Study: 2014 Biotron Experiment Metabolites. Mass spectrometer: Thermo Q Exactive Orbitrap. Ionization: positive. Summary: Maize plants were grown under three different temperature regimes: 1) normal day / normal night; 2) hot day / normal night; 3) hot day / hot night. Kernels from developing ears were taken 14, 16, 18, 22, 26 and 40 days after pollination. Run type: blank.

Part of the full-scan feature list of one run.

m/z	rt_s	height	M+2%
282.280	997	9.4e5	-
101.071	998	1.7e7	-
808.585	1001	1.4e6	-
110.020	1002	3.9e6	-
83.061	1003	5.0e7	-
101.071	1004	2.1e7	-
105.043	1004	1.1e7	-
101.072	1005	2.3e7	-
101.071	1007	2.5e7	-
83.061	1007	5.5e7	-
104.108	1008	1.4e6	-
101.072	1008	2.6e7	-
83.061	1009	5.9e7	-
786.603	1009	7.6e6	-
84.058	1009	4.9e5	-
111.092	1011	6.1e5	-
83.061	1011	5.8e7	-
101.072	1011	2.6e7	-
72.082	1011	5.0e5	-
101.072	1013	2.6e7	-
144.982	1013	5.3e5	-
83.061	1013	5.9e7	-
84.064	1014	2.9e6	-
102.075	1014	1.3e6	-
106.046	1014	6.9e5	-
787.603	1014	3.7e6	-
124.087	1015	4.4e6	-
125.082	1015	5.9e5	-
83.061	1015	5.8e7	-
81.046	1017	9.4e5	-
72.082	1017	5.1e5	-
83.061	1018	6.0e7	-
758.571	1018	4.1e6	-
780.554	1018	8.6e5	-
105.043	1018	1.5e7	-
247.167	1018	6.0e5	-
784.586	1019	1.5e6	-
788.610	1019	1.2e6	-
744.589	1019	5.3e5	-
101.072	1019	2.7e7	-
759.573	1019	1.9e6	27
110.072	1020	8.7e5	-
95.061	1020	6.8e5	-
98.072	1020	1.0e6	-
366.374	1020	6.0e5	-
176.106	1028	4.8e5	-
94.053	1038	6.0e5	-
85.040	1042	1.7e6	-
83.061	1043	1.3e6	-
94.053	1045	1.1e7	-
81.046	1045	2.7e6	-
85.040	1048	5.7e6	-
81.046	1048	4.4e6	-
94.053	1048	1.8e7	-
82.053	1048	2.7e6	-
